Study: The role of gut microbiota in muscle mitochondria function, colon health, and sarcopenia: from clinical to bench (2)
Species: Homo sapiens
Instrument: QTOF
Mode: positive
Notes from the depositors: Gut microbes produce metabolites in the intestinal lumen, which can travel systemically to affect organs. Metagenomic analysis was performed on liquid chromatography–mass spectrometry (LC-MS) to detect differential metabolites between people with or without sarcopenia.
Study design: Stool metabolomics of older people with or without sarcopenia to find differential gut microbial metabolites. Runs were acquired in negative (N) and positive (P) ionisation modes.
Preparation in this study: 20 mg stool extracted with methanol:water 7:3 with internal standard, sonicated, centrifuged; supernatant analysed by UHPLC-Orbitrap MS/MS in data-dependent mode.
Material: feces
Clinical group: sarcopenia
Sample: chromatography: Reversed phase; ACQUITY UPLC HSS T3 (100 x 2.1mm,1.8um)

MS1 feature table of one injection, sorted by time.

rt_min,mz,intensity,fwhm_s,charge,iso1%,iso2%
3.11,130.065,5.5e2,8,-,-,-
3.11,171.100,3.6e2,9,-,-,-
3.12,292.171,7.3e2,3,-,-,-
3.12,255.119,5.8e2,9,-,-,-
3.12,127.075,4.6e2,36,-,-,-
3.12,273.123,4.3e2,5,-,-,-
3.12,315.136,3.8e2,3,-,-,-
3.12,267.131,1.7e3,2,-,-,-
3.12,267.084,1.5e3,3,-,-,-
3.12,153.054,1.4e3,3,-,-,-
3.12,555.166,1.2e3,7,1,25,-
3.12,344.185,1.0e3,3,-,-,-
3.12,107.049,5.6e2,4,-,-,-
3.13,235.097,9.3e2,4,-,-,-
3.13,293.099,7.2e2,3,-,-,-
3.13,299.159,3.9e2,4,-,-,-
3.13,277.164,3.2e2,3,-,-,-
3.14,387.155,9.7e2,2,-,-,-
3.14,249.073,6.8e2,3,-,-,-
3.14,353.120,4.8e2,4,-,-,-
3.14,94.041,3.5e2,19,-,-,-
3.14,281.099,3.1e2,4,-,-,-
3.14,324.180,3.0e2,3,-,-,-
3.15,209.080,9.3e2,7,-,-,-
3.15,321.095,4.4e2,2,-,-,-
3.15,253.141,4.0e2,11,-,-,-
3.16,159.150,1.2e3,3,-,-,-
3.16,405.286,1.0e3,4,-,-,-
3.16,207.065,4.7e2,11,-,-,-
3.16,142.123,4.5e2,2,-,-,-
3.16,93.070,3.7e2,9,-,-,-
3.16,191.070,3.4e2,2,-,-,-
3.16,169.083,3.3e2,2,-,-,-
3.16,302.151,3.0e2,4,-,-,-
3.17,244.096,1.4e3,3,-,-,-
3.17,356.185,1.1e3,3,-,-,-
3.17,377.145,9.8e2,3,-,-,-
3.17,335.074,7.0e2,3,-,-,-
3.17,336.158,6.7e2,3,-,-,-
3.17,214.087,4.5e2,2,-,-,-
3.17,550.211,3.8e2,10,-,-,-
3.17,185.108,1.8e3,3,-,-,-
3.17,309.132,5.2e2,27,-,-,-
3.17,483.146,4.3e2,3,-,-,-
3.17,137.097,4.0e2,7,-,-,-
3.17,91.055,3.8e2,19,-,-,-
3.17,337.089,3.4e2,3,-,-,-
3.18,328.190,1.5e3,3,1,30,-
3.18,285.074,6.5e2,3,-,-,-
3.18,245.186,5.5e2,3,-,-,-
3.18,269.138,5.2e2,12,-,-,-
3.18,354.145,4.8e2,4,-,-,-
3.18,325.125,4.8e2,9,-,-,-
3.18,311.146,4.5e2,17,-,-,-
3.18,135.081,4.1e2,12,-,-,-
3.18,149.060,3.2e2,4,-,-,-
3.19,477.230,1.5e3,3,-,-,-
3.19,472.275,1.4e3,3,1,26,-
3.19,227.070,1.1e3,4,-,-,-
3.19,245.081,9.5e2,4,-,-,-
3.19,163.076,8.5e2,10,-,-,-
3.19,323.110,8.1e2,3,-,-,-
3.19,267.170,5.7e2,3,-,-,-
3.19,196.095,5.2e2,2,-,-,-
3.19,273.075,5.1e2,3,-,-,-
3.19,342.170,4.0e2,3,-,-,-
3.20,286.249,1.2e3,3,-,-,-
3.20,307.238,1.1e3,3,-,-,-
3.20,225.111,1.0e3,12,-,-,-
3.20,99.044,6.8e2,22,-,-,-
3.20,227.175,5.0e2,3,-,-,-
3.20,251.127,4.2e2,12,-,-,-
3.20,405.116,3.7e2,3,-,-,-
3.20,95.061,2.9e2,2,-,-,-
3.21,351.105,9.3e2,3,-,-,-
3.21,267.121,8.6e2,7,-,-,-
3.21,289.118,7.0e2,4,-,-,-
3.21,327.140,5.8e2,6,-,-,-
3.21,281.137,4.3e2,8,-,-,-
3.21,323.196,3.0e2,2,-,-,-
3.22,339.191,1.3e3,5,-,-,-
3.22,340.259,9.5e2,4,-,-,-
3.22,243.114,9.3e2,3,-,-,-
3.22,321.217,6.6e2,6,-,-,-
3.22,359.110,5.7e2,3,-,-,-
3.22,286.175,5.5e2,3,-,-,-
3.22,249.111,5.0e2,17,-,-,-
3.22,349.137,3.2e2,2,-,-,-
3.22,298.143,1.0e3,3,-,-,-
3.22,169.077,8.5e2,5,-,-,-
3.22,227.127,6.4e2,21,-,-,-
3.22,191.107,3.5e2,7,-,-,-
3.23,446.259,8.9e2,3,-,-,-
3.23,451.214,8.6e2,3,-,-,-
3.23,207.101,7.4e2,14,-,-,-
3.23,313.162,6.8e2,3,-,-,-
3.23,362.242,5.5e2,3,-,-,-
3.23,240.122,4.8e2,2,-,-,-
3.23,319.165,3.4e2,8,-,-,-
3.23,295.155,3.0e2,3,-,-,-
3.24,145.134,1.5e3,3,-,-,-
3.24,415.253,1.3e3,3,-,-,-
3.24,300.181,6.2e2,2,-,-,-
3.24,349.186,5.7e2,4,-,-,-
3.24,111.044,4.4e2,7,-,-,-
3.24,70.958,3.1e2,7,-,-,-
3.25,321.094,1.1e3,3,-,-,-
3.25,256.165,5.4e2,2,-,-,-
3.25,269.176,4.9e2,2,-,-,-
3.25,285.097,2.9e2,6,-,-,-
3.26,185.115,4.6e2,4,-,-,-
3.26,300.264,4.3e2,2,-,-,-
3.26,242.101,2.9e2,5,-,-,-
3.27,235.060,1.0e3,3,-,-,-
3.27,205.050,9.2e2,3,-,-,-
3.27,263.053,7.8e2,3,-,-,-
3.27,251.134,5.9e2,2,-,-,-
3.27,165.090,5.5e2,23,-,-,-
3.27,211.133,5.1e2,21,-,-,-
3.27,395.131,4.1e2,3,-,-,-
3.27,209.117,8.5e2,15,-,-,-
3.27,258.206,8.4e2,3,-,-,-
3.27,319.201,4.6e2,2,-,-,-
3.27,289.159,4.0e2,10,-,-,-
3.27,97.065,3.8e2,7,-,-,-
3.28,264.160,9.5e2,3,-,-,-
3.28,245.095,9.2e2,2,-,-,-
3.28,238.144,5.4e2,2,-,-,-
3.29,265.191,9.5e2,3,-,-,-
3.30,288.170,1.0e3,2,-,-,-
3.30,285.160,5.2e2,2,-,-,-
3.30,336.228,4.8e2,5,-,-,-
3.32,266.175,5.7e2,3,-,-,-
3.34,537.229,3.8e2,2,-,-,-
3.36,191.070,1.7e3,3,-,-,-
3.36,210.110,7.6e2,3,-,-,-
3.36,252.159,5.7e2,2,-,-,-
3.36,110.097,4.6e2,2,-,-,-
3.37,138.092,8.9e2,4,-,-,-
3.37,342.170,7.4e2,4,-,-,-
3.37,275.187,7.0e2,3,-,-,-
3.37,270.148,4.4e2,2,-,-,-
3.37,347.123,1.4e3,2,-,-,-
3.38,339.083,1.2e3,3,-,-,-
3.38,490.284,6.6e2,2,-,-,-
3.38,416.265,6.3e2,4,-,-,-
3.38,555.166,5.8e2,8,-,-,-
3.38,279.170,4.3e2,8,-,-,-
3.38,112.087,3.5e2,4,-,-,-
3.38,321.217,3.4e2,3,-,-,-
3.39,180.102,8.3e2,5,-,-,-
3.39,194.153,7.9e2,3,-,-,-
3.39,119.050,7.5e2,6,-,-,-
3.39,459.279,6.4e2,2,-,-,-
3.39,495.239,4.8e2,2,-,-,-
3.39,285.160,3.5e2,3,-,-,-
3.39,388.160,3.0e2,2,-,-,-
3.40,407.301,1.3e3,4,-,-,-
3.40,393.115,1.1e3,4,-,-,-
3.40,189.054,6.0e2,4,-,-,-
3.40,305.185,5.6e2,4,-,-,-
3.41,207.066,1.4e3,4,-,-,-
3.41,135.081,1.4e3,4,-,-,-
3.41,337.068,1.3e3,3,-,-,-
3.41,171.092,6.7e2,3,-,-,-
3.41,125.024,5.3e2,4,-,-,-
3.41,293.100,4.3e2,5,-,-,-
3.41,461.227,3.9e2,2,-,-,-
3.42,391.100,1.6e3,3,-,-,-
3.42,219.065,6.9e2,2,-,-,-
3.42,333.094,5.6e2,2,-,-,-
3.42,91.055,5.0e2,4,-,-,-
3.42,281.093,4.8e2,5,-,-,-
3.42,264.159,1.1e3,3,-,-,-
3.43,183.093,1.2e3,5,-,-,-
3.43,205.170,4.3e2,10,-,-,-
3.43,251.176,4.3e2,2,-,-,-
3.44,315.086,8.9e2,3,-,-,-
3.45,297.076,1.2e3,3,-,-,-
3.45,376.176,7.8e2,6,-,-,-
3.45,355.078,5.9e2,2,-,-,-
3.45,314.175,5.1e2,5,-,-,-
3.46,342.202,2.9e2,3,-,-,-
3.47,279.207,1.3e3,3,-,-,-
3.47,330.201,5.9e2,3,-,-,-
3.47,581.256,5.9e2,3,-,-,-
3.47,249.134,3.9e2,2,-,-,-
3.47,191.070,1.6e3,3,-,-,-
3.47,339.083,1.1e3,3,-,-,-
3.47,318.154,8.0e2,3,-,-,-
3.47,253.153,4.9e2,2,-,-,-
3.47,149.060,4.4e2,2,-,-,-
3.47,184.096,4.0e2,3,-,-,-
3.47,101.024,4.0e2,2,-,-,-
3.47,227.154,3.3e2,2,-,-,-
3.48,269.137,6.0e2,34,-,-,-
3.49,185.115,3.7e2,8,-,-,-
3.49,130.159,3.2e2,7,-,-,-
3.49,278.176,3.1e2,2,-,-,-
3.50,447.126,1.2e3,2,-,-,-
3.50,214.988,3.4e2,8,-,-,-
3.50,293.137,3.1e2,2,-,-,-
3.51,393.115,1.3e3,3,-,-,-
3.51,373.089,1.2e3,3,-,-,-
3.51,95.049,7.3e2,15,-,-,-
3.51,323.149,4.9e2,6,-,-,-
3.51,546.258,4.7e2,3,-,-,-
3.51,388.160,4.3e2,3,-,-,-
3.51,339.199,4.2e2,3,-,-,-
3.51,207.065,3.7e2,4,-,-,-
3.51,261.159,3.6e2,4,-,-,-
3.51,312.192,7.5e2,4,-,-,-
3.51,287.233,6.1e2,3,-,-,-
3.51,350.243,5.9e2,7,-,-,-
3.51,368.134,5.0e2,2,-,-,-
3.51,534.309,5.0e2,2,-,-,-
3.51,389.063,5.0e2,2,-,-,-
3.51,539.265,3.7e2,2,-,-,-
3.51,284.185,3.5e2,3,-,-,-
3.51,199.096,3.1e2,4,-,-,-
3.52,209.117,1.5e3,4,-,-,-
3.52,191.107,1.0e3,3,-,-,-
3.52,163.112,5.9e2,3,-,-,-
3.52,230.012,5.0e2,2,-,-,-
3.52,283.094,3.7e2,2,-,-,-
3.53,121.102,1.7e3,3,-,-,-
3.53,227.127,1.1e3,5,-,-,-
3.53,185.109,1.0e3,2,-,-,-
3.53,181.123,1.0e3,5,-,-,-
3.53,214.048,8.7e2,2,-,-,-
3.53,192.065,8.5e2,3,-,-,-
3.53,207.100,6.2e2,31,-,-,-
3.53,174.055,5.8e2,2,-,-,-
3.53,245.132,5.5e2,2,-,-,-
3.53,245.187,5.2e2,5,-,-,-
3.53,283.153,4.6e2,10,-,-,-
3.53,91.055,4.1e2,15,-,-,-
3.53,404.181,3.4e2,3,-,-,-
3.53,283.114,3.1e2,9,-,-,-
3.54,239.089,1.1e3,4,-,-,-
3.54,281.136,7.9e2,24,-,-,-
3.54,250.180,6.1e2,5,-,-,-
3.54,149.096,3.6e2,2,-,-,-
3.55,133.102,5.2e2,3,-,-,-
3.55,181.086,4.9e2,5,-,-,-
3.55,309.095,4.7e2,2,-,-,-
3.55,407.131,4.5e2,2,-,-,-
3.55,426.154,4.2e2,2,-,-,-
3.55,77.039,3.8e2,4,-,-,-
3.55,127.075,3.5e2,7,-,-,-
3.56,323.158,1.2e3,3,-,-,-
3.56,135.117,8.9e2,3,-,-,-
3.56,253.144,8.7e2,4,-,-,-
3.56,361.204,7.0e2,13,1,39,-
3.56,107.049,6.0e2,9,-,-,-
3.56,153.091,5.9e2,4,-,-,-
3.56,79.055,5.8e2,9,-,-,-
3.56,147.117,5.3e2,2,-,-,-
3.56,253.105,4.8e2,6,-,-,-
3.56,93.070,4.6e2,16,-,-,-
3.56,208.096,4.4e2,2,-,-,-
3.56,107.086,4.1e2,8,-,-,-
3.56,333.094,8.4e2,3,-,-,-
3.56,195.138,8.0e2,4,-,-,-
3.56,230.079,5.6e2,2,-,-,-
3.56,311.146,5.2e2,14,-,-,-
3.56,345.142,5.0e2,2,-,-,-
3.56,95.086,4.9e2,56,-,-,-
3.56,439.189,3.2e2,4,-,-,-
3.57,333.167,7.5e2,5,-,-,-
3.58,625.282,8.9e2,3,-,-,-
3.58,271.152,7.4e2,3,-,-,-
3.58,123.081,4.5e2,6,-,-,-
3.58,337.166,3.0e2,5,-,-,-
3.59,269.175,1.0e3,2,-,-,-
3.59,87.044,6.4e2,19,-,-,-
3.59,111.044,4.3e2,30,-,-,-
3.59,402.270,2.8e2,2,-,-,-
3.61,286.201,5.2e2,3,-,-,-
3.61,342.202,5.4e2,3,-,-,-
3.61,453.343,4.9e2,2,-,-,-
3.61,141.091,4.5e2,13,-,-,-
3.61,475.324,3.4e2,2,-,-,-
3.62,493.280,9.7e2,3,-,-,-
3.62,345.187,4.4e2,3,-,-,-
3.62,335.158,3.6e2,2,-,-,-
3.63,227.154,1.7e3,4,-,-,-
3.63,224.176,1.3e3,3,-,-,-
3.63,347.233,6.2e2,3,-,-,-
3.63,241.105,5.1e2,10,-,-,-
3.63,249.111,3.8e2,15,-,-,-
3.64,189.066,9.4e2,7,-,-,-
3.64,299.175,5.6e2,3,-,-,-
3.66,325.174,9.6e2,6,-,-,-
3.66,347.157,6.6e2,6,-,-,-
3.66,326.111,6.6e2,7,-,-,-
3.66,366.227,3.8e2,6,-,-,-
3.66,161.071,2.9e2,3,-,-,-
3.66,323.158,1.0e3,3,-,-,-
3.66,304.129,4.6e2,7,-,-,-
3.67,345.142,1.0e3,3,-,-,-
3.67,182.081,9.6e2,4,-,-,-
3.67,210.110,9.1e2,4,-,-,-
3.67,110.097,7.8e2,5,-,-,-
3.67,164.071,5.7e2,4,-,-,-
3.67,337.162,3.4e2,5,-,-,-
3.67,140.107,2.9e2,4,-,-,-
3.68,669.307,1.1e3,3,1,39,-
3.69,473.239,1.6e3,4,1,26,-
3.69,229.191,1.5e3,3,-,-,-
3.69,251.174,9.3e2,4,-,-,-
3.70,211.133,8.9e2,5,-,-,-
3.70,335.232,7.7e2,4,-,-,-
3.71,265.105,1.7e3,3,-,-,-
3.71,225.111,9.3e2,22,-,-,-
3.71,179.107,6.7e2,7,-,-,-
3.71,165.091,5.3e2,43,-,-,-
3.71,343.171,4.5e2,3,-,-,-
3.71,399.193,4.1e2,3,-,-,-
3.71,83.085,3.5e2,3,-,-,-
3.71,85.065,3.3e2,11,-,-,-
3.71,126.091,1.0e3,3,-,-,-
3.71,237.110,7.0e2,22,-,-,-
3.71,208.095,5.8e2,3,-,-,-
3.71,70.981,2.9e2,8,-,-,-
3.72,446.295,3.8e2,2,-,-,-
3.72,133.102,3.5e2,4,-,-,-
3.73,174.113,1.6e3,2,-,-,-
3.73,270.182,1.5e3,3,-,-,-
3.73,629.313,1.2e3,3,-,-,-
3.73,443.228,6.5e2,3,-,-,-
3.74,297.130,4.0e2,10,-,-,-
3.75,283.153,5.8e2,26,-,-,-
3.75,113.060,5.1e2,49,-,-,-
3.75,323.146,3.5e2,4,-,-,-
3.75,255.159,2.9e2,3,-,-,-
3.76,503.249,7.0e2,3,-,-,-
3.76,225.148,4.7e2,50,-,-,-
3.76,339.180,4.0e2,12,-,-,-
3.76,253.105,2.8e2,4,-,-,-
3.76,302.306,9.0e2,4,-,-,-
3.76,306.170,4.5e2,3,-,-,-
3.77,355.183,5.6e2,3,-,-,-
3.77,377.166,3.6e2,2,-,-,-
3.77,285.168,3.4e2,2,-,-,-
3.78,713.333,1.0e3,3,1,39,-
3.78,151.112,3.5e2,13,-,-,-
3.79,194.118,1.7e3,5,-,-,-
3.79,256.964,7.8e2,54,-,-,-
3.79,336.218,5.1e2,4,-,-,-
3.79,205.122,3.8e2,14,-,-,-
3.80,337.212,1.3e3,3,-,-,-
3.80,359.194,5.8e2,2,-,-,-
3.80,141.040,3.1e2,4,-,-,-
3.81,249.110,8.9e2,3,-,-,-
3.81,223.132,7.6e2,43,-,-,-
3.82,673.339,8.9e2,2,-,-,-
3.82,167.106,8.6e2,42,-,-,-
3.82,267.121,6.0e2,13,-,-,-
3.82,263.126,4.3e2,46,-,-,-
3.82,340.181,4.1e2,2,-,-,-
3.82,148.076,4.0e2,2,-,-,-
3.83,235.133,3.2e2,4,-,-,-
3.84,221.117,6.3e2,38,-,-,-
3.84,337.168,5.2e2,11,-,-,-
3.84,319.079,4.0e2,2,-,-,-
3.85,215.212,1.2e3,3,-,-,-
3.85,239.126,8.4e2,32,-,-,-
3.85,348.227,6.8e2,7,-,-,-
3.85,99.044,6.5e2,46,-,-,-
3.85,93.070,4.3e2,4,-,-,-
3.85,107.086,4.1e2,17,-,-,-
3.85,299.146,4.0e2,10,-,-,-
3.85,109.101,3.8e2,13,-,-,-
3.86,275.187,1.0e3,3,-,-,-
3.86,81.070,7.1e2,47,-,-,-
3.86,197.117,5.9e2,27,-,-,-
3.86,204.123,4.3e2,2,-,-,-
3.86,163.113,3.7e2,8,-,-,-
3.86,153.092,3.5e2,6,-,-,-
3.86,211.097,1.6e3,3,-,-,-
3.86,203.143,1.1e3,2,-,-,-
3.86,119.085,1.0e3,3,-,-,-
3.86,159.116,9.8e2,3,-,-,-
3.86,193.086,8.9e2,3,-,-,-
3.86,221.154,7.1e2,4,-,-,-
3.86,267.158,6.3e2,5,-,-,-
3.86,249.149,6.2e2,3,-,-,-
3.86,125.025,6.2e2,3,-,-,-
3.86,180.102,6.1e2,7,-,-,-
3.86,361.173,5.1e2,15,-,-,-
3.86,425.214,5.1e2,34,-,-,-
3.86,230.139,4.9e2,7,-,-,-
3.86,355.172,3.1e2,5,-,-,-
3.87,385.219,1.4e3,4,-,-,-
3.87,757.359,1.1e3,3,-,-,-
3.87,379.711,1.0e3,2,-,-,-
3.87,249.043,9.4e2,3,-,-,-
3.87,295.152,8.2e2,33,-,-,-
3.87,279.121,8.1e2,28,-,-,-
